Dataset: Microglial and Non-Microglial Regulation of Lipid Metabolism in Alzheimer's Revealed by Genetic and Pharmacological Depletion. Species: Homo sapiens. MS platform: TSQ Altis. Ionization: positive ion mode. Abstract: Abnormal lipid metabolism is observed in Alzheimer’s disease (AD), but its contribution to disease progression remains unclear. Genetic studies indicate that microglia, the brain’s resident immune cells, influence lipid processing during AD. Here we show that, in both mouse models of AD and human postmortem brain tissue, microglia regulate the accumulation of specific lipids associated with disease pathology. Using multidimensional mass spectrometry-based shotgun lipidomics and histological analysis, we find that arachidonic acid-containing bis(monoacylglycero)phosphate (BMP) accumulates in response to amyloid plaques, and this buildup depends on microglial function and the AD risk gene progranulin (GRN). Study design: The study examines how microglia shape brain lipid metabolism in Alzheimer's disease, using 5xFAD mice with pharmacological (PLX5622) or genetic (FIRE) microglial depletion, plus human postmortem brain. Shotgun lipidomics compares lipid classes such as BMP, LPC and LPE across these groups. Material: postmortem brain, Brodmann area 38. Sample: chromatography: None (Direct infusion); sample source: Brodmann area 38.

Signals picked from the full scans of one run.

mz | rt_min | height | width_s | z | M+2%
627.2 | 0.10 | 3.9e5 | 12 | - | -
643.1 | 0.12 | 2.6e5 | 22 | - | -
633.1 | 0.13 | 3.1e5 | 13 | - | -
634.5 | 0.15 | 3.9e5 | 10 | - | -
866.6 | 0.15 | 3.5e5 | 9 | - | -
629.9 | 0.15 | 3.4e5 | 6 | - | -
916.6 | 0.15 | 3.1e5 | 10 | - | -
644.3 | 0.15 | 2.6e5 | 12 | - | -
749.6 | 0.17 | 5.8e5 | 7 | - | -
718.8 | 0.17 | 4.9e5 | 11 | - | -
579.5 | 0.17 | 4.3e5 | 9 | - | -
667.5 | 0.17 | 4.3e5 | 11 | - | -
913.5 | 0.17 | 4.2e5 | 7 | - | -
587.0 | 0.17 | 3.2e5 | 5 | - | -
933.9 | 0.17 | 2.7e5 | 6 | - | -
588.6 | 0.17 | 2.6e5 | 35 | - | -
526.8 | 0.18 | 5.9e5 | 5 | - | -
614.9 | 0.18 | 4.7e5 | 8 | - | -
612.5 | 0.18 | 4.1e5 | 11 | - | -
603.1 | 0.18 | 4.0e5 | 9 | - | -
515.4 | 0.18 | 4.0e5 | 9 | - | -
604.0 | 0.18 | 3.2e5 | 9 | - | -
645.7 | 0.18 | 3.1e5 | 14 | - | -
589.2 | 0.20 | 4.3e5 | 7 | - | -
639.5 | 0.20 | 3.8e5 | 8 | - | -
641.7 | 0.20 | 3.6e5 | 33 | - | -
649.5 | 0.20 | 3.4e5 | 5 | - | -
558.0 | 0.20 | 3.2e5 | 6 | - | -
577.6 | 0.20 | 2.9e5 | 6 | - | -
889.7 | 0.20 | 2.6e5 | 14 | - | -
720.7 | 0.22 | 3.5e5 | 8 | - | -
594.2 | 0.22 | 3.0e5 | 8 | - | -
552.1 | 0.22 | 3.0e5 | 8 | - | -
627.8 | 0.22 | 2.9e5 | 12 | - | -
909.7 | 0.22 | 2.7e5 | 5 | - | -
686.5 | 0.23 | 3.0e5 | 31 | - | -
513.9 | 0.35 | 6.1e5 | 7 | - | -
519.3 | 0.35 | 4.1e5 | 5 | - | -
518.3 | 0.35 | 3.6e5 | 5 | - | -
572.7 | 0.37 | 3.8e5 | 9 | - | -
593.1 | 0.38 | 2.9e5 | 9 | - | -
589.6 | 0.38 | 2.8e5 | 19 | - | -
966.6 | 0.40 | 3.4e5 | 23 | - | -
746.3 | 0.42 | 4.2e5 | 4 | - | -
651.9 | 0.42 | 4.0e5 | 6 | - | -
702.0 | 0.42 | 3.7e5 | 9 | - | -
575.8 | 0.42 | 3.3e5 | 7 | - | -
615.1 | 0.42 | 3.3e5 | 14 | - | -
727.1 | 0.42 | 3.1e5 | 12 | - | -
710.5 | 0.43 | 5.2e5 | 22 | - | -
904.7 | 0.43 | 3.4e5 | 26 | - | -
645.0 | 0.43 | 3.3e5 | 8 | - | -
632.9 | 0.43 | 3.1e5 | 10 | - | -
582.2 | 0.43 | 2.7e5 | 24 | - | -
666.1 | 0.43 | 2.6e5 | 28 | - | -
669.5 | 0.45 | 4.8e5 | 22 | - | -
673.2 | 0.45 | 4.6e5 | 20 | - | -
683.5 | 0.45 | 3.6e5 | 26 | - | -
711.5 | 0.47 | 4.5e5 | 22 | - | -
645.6 | 0.47 | 3.3e5 | 22 | - | -
899.3 | 0.47 | 3.1e5 | 5 | - | -
580.7 | 0.47 | 2.9e5 | 7 | - | -
647.1 | 0.47 | 2.9e5 | 21 | - | -
626.7 | 0.47 | 2.9e5 | 10 | - | -
596.8 | 0.47 | 2.8e5 | 13 | - | -
703.8 | 0.47 | 2.7e5 | 23 | - | -
678.6 | 0.47 | 2.7e5 | 19 | - | -
714.8 | 0.47 | 2.7e5 | 23 | - | -
660.1 | 0.47 | 2.6e5 | 22 | - | -
708.8 | 0.48 | 4.1e5 | 5 | - | -
591.6 | 0.48 | 3.4e5 | 23 | - | -
624.8 | 0.48 | 3.1e5 | 30 | - | -
606.3 | 0.50 | 6.2e5 | 11 | - | -
829.6 | 0.50 | 5.4e5 | 18 | - | -
556.7 | 0.50 | 3.2e5 | 16 | - | -
831.1 | 0.50 | 2.9e5 | 7 | - | -
704.1 | 0.50 | 2.9e5 | 17 | - | -
540.5 | 0.50 | 2.8e5 | 12 | - | -
993.9 | 0.50 | 2.8e5 | 20 | - | -
716.7 | 0.50 | 2.7e5 | 15 | - | -
897.0 | 0.50 | 2.6e5 | 8 | - | -
692.5 | 0.52 | 1.2e6 | 11 | - | -
693.5 | 0.52 | 9.2e5 | 20 | - | -
853.6 | 0.52 | 5.4e5 | 18 | - | -
722.1 | 0.52 | 4.4e5 | 16 | - | -
974.7 | 0.52 | 3.7e5 | 18 | - | -
824.2 | 0.52 | 3.5e5 | 20 | - | -
550.3 | 0.52 | 3.5e5 | 19 | - | -
616.4 | 0.52 | 3.1e5 | 21 | - | -
551.5 | 0.52 | 2.6e5 | 6 | - | -
821.6 | 0.53 | 8.0e5 | 9 | 1 | -
603.6 | 0.53 | 4.6e5 | 8 | - | -
910.7 | 0.53 | 4.5e5 | 18 | - | -
732.2 | 0.53 | 4.1e5 | 10 | - | -
638.4 | 0.53 | 3.5e5 | 19 | - | -
600.7 | 0.53 | 3.1e5 | 21 | - | -
597.7 | 0.53 | 2.9e5 | 17 | - | -
691.2 | 0.53 | 2.9e5 | 9 | - | -
612.6 | 0.53 | 2.9e5 | 21 | - | -
902.9 | 0.53 | 2.7e5 | 18 | - | -
961.9 | 0.53 | 2.7e5 | 24 | - | -
712.5 | 0.55 | 5.7e5 | 25 | - | -
634.3 | 0.55 | 3.5e5 | 15 | - | -
684.1 | 0.55 | 3.5e5 | 6 | - | -
719.0 | 0.55 | 3.1e5 | 9 | - | -
870.1 | 0.55 | 2.7e5 | 16 | - | -
572.7 | 0.57 | 3.5e5 | 9 | - | -
629.7 | 0.57 | 3.4e5 | 24 | - | -
689.1 | 0.57 | 3.0e5 | 10 | - | -
657.7 | 0.57 | 2.9e5 | 20 | - | -
677.8 | 0.57 | 2.9e5 | 5 | - | -
698.9 | 0.57 | 2.8e5 | 6 | - | -
655.5 | 0.57 | 2.6e5 | 18 | - | -
747.2 | 0.58 | 3.3e5 | 19 | - | -
830.0 | 0.58 | 3.2e5 | 9 | - | -
897.4 | 0.58 | 2.8e5 | 9 | - | -
587.1 | 0.58 | 2.8e5 | 23 | - | -
554.3 | 0.58 | 2.6e5 | 22 | - | -
538.3 | 0.60 | 6.9e5 | 12 | - | -
932.0 | 0.60 | 6.0e5 | 3 | 1 | -
805.6 | 0.60 | 4.2e5 | 25 | - | -
662.3 | 0.60 | 3.9e5 | 8 | - | -
606.5 | 0.60 | 3.5e5 | 12 | - | -
823.6 | 0.60 | 3.1e5 | 20 | - | -
714.1 | 0.60 | 3.1e5 | 15 | - | -
645.2 | 0.60 | 2.8e5 | 10 | - | -
944.0 | 0.60 | 2.7e5 | 7 | - | -
913.7 | 0.62 | 8.8e5 | 10 | - | -
625.4 | 0.62 | 5.4e5 | 20 | 1 | -
624.5 | 0.62 | 5.3e5 | 13 | - | -
749.5 | 0.62 | 4.2e5 | 19 | - | -
651.0 | 0.62 | 3.4e5 | 21 | - | -
669.9 | 0.62 | 3.4e5 | 7 | - | -
596.3 | 0.62 | 3.1e5 | 21 | - | -
699.3 | 0.62 | 3.1e5 | 19 | - | -
527.1 | 0.62 | 3.0e5 | 18 | - | -
745.2 | 0.62 | 2.9e5 | 15 | - | -
636.0 | 0.62 | 2.9e5 | 10 | - | -
700.5 | 0.63 | 9.2e5 | 4 | - | -
595.4 | 0.63 | 4.0e5 | 20 | - | -
850.6 | 0.63 | 4.0e5 | 28 | - | -
631.6 | 0.63 | 3.8e5 | 21 | - | -
980.5 | 0.63 | 3.4e5 | 9 | - | -
676.3 | 0.63 | 3.0e5 | 9 | - | -
823.0 | 0.63 | 2.9e5 | 10 | - | -
909.7 | 0.63 | 2.8e5 | 17 | - | -
900.9 | 0.63 | 2.8e5 | 9 | - | -
864.8 | 0.63 | 2.6e5 | 23 | - | -
569.3 | 0.63 | 2.6e5 | 24 | - | -
717.8 | 0.63 | 2.6e5 | 27 | - | -
588.3 | 0.63 | 2.6e5 | 15 | - | -
840.3 | 0.65 | 7.3e5 | 7 | - | -
534.9 | 0.65 | 3.1e5 | 9 | - | -
684.5 | 0.65 | 3.1e5 | 10 | - | -
639.1 | 0.65 | 3.1e5 | 25 | - | -
585.0 | 0.65 | 3.0e5 | 21 | - | -
616.0 | 0.65 | 2.6e5 | 14 | - | -
687.0 | 0.65 | 2.6e5 | 14 | - | -
763.6 | 0.67 | 8.8e5 | 7 | - | -
653.6 | 0.67 | 4.0e5 | 8 | - | -
751.7 | 0.67 | 3.8e5 | 14 | - | -
606.1 | 0.67 | 3.7e5 | 6 | 1 | -
674.8 | 0.67 | 3.6e5 | 12 | - | -
854.7 | 0.67 | 3.6e5 | 12 | - | -
828.7 | 0.67 | 3.4e5 | 20 | - | -
703.3 | 0.67 | 3.1e5 | 13 | - | -
553.5 | 0.67 | 2.9e5 | 14 | - | -
604.3 | 0.67 | 2.8e5 | 14 | - | -
910.3 | 0.67 | 2.7e5 | 24 | 1 | -
708.7 | 0.68 | 5.1e5 | 10 | - | -
512.3 | 0.68 | 4.7e5 | 12 | - | -
595.1 | 0.68 | 3.7e5 | 4 | - | -
664.9 | 0.68 | 3.5e5 | 22 | - | -
640.1 | 0.68 | 3.3e5 | 5 | - | -
598.2 | 0.68 | 3.1e5 | 13 | - | -
650.3 | 0.68 | 3.1e5 | 11 | - | -
629.2 | 0.68 | 2.9e5 | 9 | - | -
928.7 | 0.68 | 2.8e5 | 21 | - | -
627.0 | 0.68 | 2.8e5 | 13 | - | -
973.6 | 0.68 | 2.7e5 | 24 | - | -
675.8 | 0.68 | 2.6e5 | 9 | - | -
651.5 | 0.70 | 4.9e5 | 25 | - | -
880.6 | 0.70 | 3.6e5 | 23 | - | -
516.2 | 0.70 | 3.2e5 | 12 | - | -
897.7 | 0.70 | 2.9e5 | 11 | - | -
647.8 | 0.70 | 2.9e5 | 15 | - | -
691.6 | 0.70 | 2.8e5 | 8 | - | -
884.4 | 0.70 | 2.7e5 | 11 | - | -
871.3 | 0.70 | 2.6e5 | 12 | - | -
661.1 | 0.70 | 2.6e5 | 5 | - | -
750.3 | 0.72 | 3.5e5 | 5 | - | -
543.4 | 0.72 | 3.4e5 | 11 | - | -
991.6 | 0.72 | 3.2e5 | 25 | - | -
732.5 | 0.77 | 6.4e5 | 9 | - | -
760.6 | 0.78 | 6.3e6 | 7 | 1 | -
674.4 | 0.82 | 2.0e6 | 11 | 1 | -
575.7 | 0.87 | 3.2e5 | 8 | - | -
514.9 | 0.92 | 3.4e5 | 4 | - | -
541.3 | 0.95 | 2.7e5 | 5 | - | -
846.5 | 5.04 | 4.8e5 | 249 | - | -
703.0 | 5.04 | 4.7e5 | 245 | - | -
772.6 | 5.04 | 4.6e5 | 252 | - | -
724.2 | 5.04 | 4.3e5 | 248 | - | -
744.9 | 5.04 | 3.4e5 | 245 | - | -
719.4 | 5.04 | 3.0e5 | 248 | - | -
720.2 | 5.04 | 2.8e5 | 282 | - | -
640.5 | 5.04 | 2.8e5 | 252 | - | -
702.2 | 5.04 | 2.7e5 | 255 | - | -
660.0 | 5.04 | 2.6e5 | 248 | - | -
709.5 | 5.05 | 4.8e5 | 260 | - | -
710.9 | 5.05 | 4.2e5 | 253 | - | -
728.6 | 5.05 | 3.9e5 | 259 | - | -
670.1 | 5.05 | 3.5e5 | 248 | - | -
625.3 | 5.05 | 3.5e5 | 251 | - | -
607.2 | 5.05 | 3.4e5 | 252 | - | -
609.9 | 5.05 | 3.1e5 | 4 | - | -
865.2 | 5.05 | 3.1e5 | 252 | - | -
855.6 | 5.05 | 2.8e5 | 248 | - | -
703.7 | 5.05 | 2.7e5 | 246 | - | -
701.2 | 5.05 | 2.7e5 | 263 | - | -
830.7 | 5.06 | 4.1e5 | 6 | - | -
686.9 | 5.06 | 2.8e5 | 277 | - | -
858.6 | 5.06 | 2.8e5 | 34 | - | -
845.0 | 5.08 | 4.4e5 | 5 | - | -
631.7 | 5.08 | 4.4e5 | 6 | - | -
973.7 | 5.08 | 3.0e5 | 8 | - | -
630.8 | 5.08 | 2.9e5 | 11 | - | -
639.1 | 5.08 | 2.9e5 | 33 | - | -
655.5 | 5.08 | 2.7e5 | 10 | - | -
886.6 | 5.08 | 2.7e5 | 266 | - | -
901.8 | 5.09 | 5.7e5 | 8 | - | -
902.7 | 5.09 | 5.7e5 | 6 | - | -
844.5 | 5.09 | 4.8e5 | 248 | - | -
831.5 | 5.09 | 3.6e5 | 254 | - | -
852.5 | 5.09 | 3.6e5 | 258 | - | -
854.0 | 5.09 | 3.5e5 | 7 | - | -
825.6 | 5.09 | 3.0e5 | 246 | - | -
807.1 | 5.09 | 3.0e5 | 248 | - | -
699.7 | 5.09 | 2.9e5 | 248 | - | -
839.6 | 5.10 | 4.7e5 | 266 | - | -
909.4 | 5.10 | 3.5e5 | 12 | - | -
637.0 | 5.10 | 3.1e5 | 18 | - | -
662.9 | 5.10 | 2.7e5 | 252 | - | -
650.5 | 5.10 | 2.6e5 | 265 | - | -
629.1 | 5.10 | 2.6e5 | 266 | - | -
605.1 | 5.12 | 3.1e5 | 287 | - | -
880.5 | 5.12 | 2.8e5 | 265 | - | -
632.4 | 5.12 | 2.7e5 | 7 | - | -
952.3 | 5.12 | 2.7e5 | 254 | - | -
670.5 | 5.12 | 2.7e5 | 254 | - | -
730.7 | 5.13 | 4.2e5 | 26 | - | -
842.8 | 5.13 | 3.8e5 | 14 | - | -
646.6 | 5.13 | 3.6e5 | 21 | - | -
616.5 | 5.13 | 3.0e5 | 34 | - | -
931.7 | 5.13 | 2.7e5 | 10 | - | -
603.0 | 5.13 | 2.6e5 | 253 | - | -
871.6 | 5.13 | 2.6e5 | 290 | - | -
621.1 | 5.14 | 4.3e5 | 25 | - | -
827.4 | 5.14 | 3.5e5 | 262 | - | -
623.3 | 5.14 | 3.3e5 | 26 | - | -
704.1 | 5.14 | 3.0e5 | 10 | - | -
665.0 | 5.14 | 3.0e5 | 22 | - | -
654.7 | 5.14 | 2.9e5 | 17 | - | -
609.6 | 5.14 | 2.9e5 | 17 | - | -
877.6 | 5.14 | 2.9e5 | 21 | - | -
882.5 | 5.14 | 2.9e5 | 266 | - | -
993.7 | 5.14 | 2.7e5 | 252 | - | -
657.2 | 5.14 | 2.6e5 | 20 | - | -
804.5 | 5.16 | 6.2e5 | 253 | - | -
874.7 | 5.16 | 4.4e5 | 3 | - | -
809.6 | 5.16 | 3.8e5 | 255 | - | -
612.5 | 5.16 | 2.9e5 | 266 | - | -
660.6 | 5.16 | 2.8e5 | 34 | - | -
617.0 | 5.16 | 2.8e5 | 256 | - | -
925.5 | 5.16 | 2.8e5 | 4 | 1 | -
729.5 | 5.16 | 2.8e5 | 275 | - | -
869.7 | 5.16 | 2.7e5 | 262 | - | -
858.2 | 5.16 | 2.6e5 | 9 | - | -
634.5 | 5.17 | 5.2e5 | 7 | 1 | -
632.9 | 5.17 | 4.0e5 | 11 | - | -
659.7 | 5.17 | 3.4e5 | 23 | - | -
662.5 | 5.17 | 3.1e5 | 13 | - | -
666.0 | 5.17 | 2.9e5 | 276 | - | -
878.6 | 5.17 | 2.8e5 | 274 | - | -
630.1 | 5.17 | 2.6e5 | 252 | - | -
719.1 | 5.18 | 3.8e5 | 12 | - | -
699.3 | 5.18 | 3.3e5 | 271 | - | -
615.5 | 5.18 | 3.3e5 | 26 | - | -
691.2 | 5.18 | 3.3e5 | 41 | - | -
670.1 | 5.18 | 3.2e5 | 23 | - | -
905.1 | 5.18 | 3.1e5 | 6 | - | -
707.4 | 5.18 | 3.0e5 | 256 | - | -
606.1 | 5.18 | 3.0e5 | 9 | - | -
638.7 | 5.18 | 2.9e5 | 260 | - | -
944.9 | 5.18 | 2.8e5 | 14 | - | -
971.9 | 5.18 | 2.8e5 | 8 | - | -
927.3 | 5.18 | 2.8e5 | 254 | - | -
676.0 | 5.18 | 2.7e5 | 8 | - | -
840.6 | 5.20 | 9.2e5 | 292 | - | -
722.1 | 5.20 | 4.6e5 | 15 | - | -
826.6 | 5.20 | 3.5e5 | 270 | - | -
726.5 | 5.20 | 3.4e5 | 278 | - | -
986.2 | 5.20 | 3.4e5 | 9 | 1 | -
861.7 | 5.20 | 3.1e5 | 260 | - | -
862.7 | 5.20 | 3.0e5 | 260 | - | -
660.1 | 5.20 | 2.8e5 | 3 | - | -
875.4 | 5.20 | 2.8e5 | 301 | - | -
715.6 | 5.21 | 4.0e5 | 25 | - | -
750.8 | 5.21 | 3.6e5 | 11 | - | -
808.0 | 5.21 | 3.6e5 | 5 | - | -
857.4 | 5.21 | 3.6e5 | 13 | - | -
632.6 | 5.21 | 3.4e5 | 38 | - | -
704.8 | 5.21 | 3.2e5 | 6 | - | -
627.2 | 5.21 | 3.1e5 | 5 | - | -
615.0 | 5.21 | 3.1e5 | 10 | - | -
661.5 | 5.21 | 3.0e5 | 54 | - | -
705.8 | 5.21 | 3.0e5 | 263 | - | -
746.5 | 5.22 | 8.6e5 | 8 | 1 | -
748.4 | 5.22 | 4.1e5 | 17 | - | -
618.2 | 5.22 | 3.5e5 | 9 | - | -
750.0 | 5.22 | 3.4e5 | 4 | - | -
772.2 | 5.22 | 3.4e5 | 255 | - | -
625.6 | 5.22 | 3.3e5 | 6 | - | -
606.4 | 5.22 | 3.1e5 | 273 | - | -
934.0 | 5.22 | 3.0e5 | 256 | - | -
674.2 | 5.24 | 3.9e5 | 262 | - | -
671.6 | 5.24 | 3.8e5 | 8 | - | -
689.2 | 5.24 | 3.2e5 | 18 | - | -
633.5 | 5.24 | 3.2e5 | 28 | - | -
869.3 | 5.24 | 3.0e5 | 21 | 1 | -
663.5 | 5.24 | 2.9e5 | 21 | - | -
838.9 | 5.24 | 2.8e5 | 4 | - | -
721.5 | 5.24 | 2.6e5 | 16 | - | -
963.7 | 5.24 | 2.6e5 | 267 | - | -
830.8 | 5.25 | 4.2e5 | 10 | - | -
744.9 | 5.25 | 3.6e5 | 20 | - | -
856.5 | 5.25 | 3.2e5 | 40 | - | -
719.8 | 5.25 | 2.9e5 | 18 | - | -
673.0 | 5.25 | 2.9e5 | 27 | - | -
962.9 | 5.25 | 2.8e5 | 19 | 1 | -
640.2 | 5.25 | 2.7e5 | 19 | - | -
624.2 | 5.25 | 2.6e5 | 263 | - | -
724.5 | 5.26 | 7.1e5 | 34 | - | -
810.6 | 5.26 | 6.3e5 | 319 | - | -
748.8 | 5.26 | 4.2e5 | 11 | - | -
828.6 | 5.26 | 4.1e5 | 275 | - | -
651.8 | 5.26 | 4.0e5 | 13 | - | -
627.4 | 5.26 | 2.9e5 | 7 | - | -
929.1 | 5.26 | 2.7e5 | 15 | - | -
621.5 | 5.26 | 2.6e5 | 258 | - | -
651.4 | 5.28 | 5.2e5 | 273 | - | -
724.9 | 5.28 | 4.1e5 | 8 | - | -
910.5 | 5.28 | 4.0e5 | 8 | - | -
909.6 | 5.28 | 3.5e5 | 42 | - | -
866.5 | 5.28 | 3.1e5 | 269 | - | -
836.4 | 5.28 | 3.0e5 | 15 | - | -
932.8 | 5.28 | 3.0e5 | 54 | - | -
778.7 | 5.29 | 6.1e5 | 269 | - | -
708.7 | 5.29 | 6.0e5 | 8 | - | -
904.7 | 5.29 | 4.1e5 | 28 | - | -
914.8 | 5.29 | 3.7e5 | 276 | - | -
928.2 | 5.29 | 2.8e5 | 262 | - | -
908.9 | 5.29 | 2.8e5 | 22 | - | -
868.6 | 5.29 | 2.6e5 | 266 | - | -
752.6 | 5.30 | 1.1e6 | 283 | - | -
750.5 | 5.30 | 6.8e5 | 37 | - | -
751.5 | 5.30 | 6.0e5 | 18 | - | -
938.4 | 5.30 | 4.2e5 | 17 | - | -
645.2 | 5.30 | 3.7e5 | 278 | - | -
937.7 | 5.30 | 3.5e5 | 59 | - | -
648.5 | 5.30 | 3.0e5 | 19 | - | -
943.8 | 5.30 | 2.6e5 | 283 | - | -
704.4 | 5.32 | 3.7e5 | 260 | - | -
687.8 | 5.32 | 3.0e5 | 12 | - | -
714.2 | 5.32 | 2.9e5 | 261 | - | -
637.4 | 5.32 | 2.8e5 | 9 | - | -
656.2 | 5.32 | 2.8e5 | 10 | - | -
870.6 | 5.32 | 2.8e5 | 268 | - | -
601.6 | 5.33 | 5.7e5 | 6 | 1 | -
631.7 | 5.33 | 4.3e5 | 14 | - | -
987.8 | 5.33 | 3.0e5 | 18 | - | -
731.7 | 5.33 | 3.0e5 | 24 | - | -
941.6 | 5.33 | 2.8e5 | 269 | 1 | -
607.9 | 5.33 | 2.7e5 | 274 | - | -
864.6 | 5.33 | 2.6e5 | 265 | - | -
711.5 | 5.34 | 4.8e5 | 28 | - | -
970.8 | 5.34 | 3.7e5 | 10 | - | -
773.8 | 5.34 | 3.2e5 | 10 | - | -
912.9 | 5.34 | 2.6e5 | 38 | - | -
853.6 | 5.36 | 5.3e5 | 263 | - | -
654.5 | 5.36 | 4.2e5 | 3 | - | -
638.3 | 5.36 | 3.1e5 | 5 | - | -
970.1 | 5.36 | 2.9e5 | 13 | - | -
653.2 | 5.37 | 3.8e5 | 23 | - | -
676.4 | 5.37 | 3.3e5 | 40 | - | -
933.7 | 5.37 | 3.3e5 | 5 | - | -
707.5 | 5.37 | 3.0e5 | 16 | - | -
649.6 | 5.37 | 2.9e5 | 281 | - | -
896.5 | 5.37 | 2.9e5 | 267 | - | -
898.6 | 5.37 | 2.8e5 | 274 | - | -
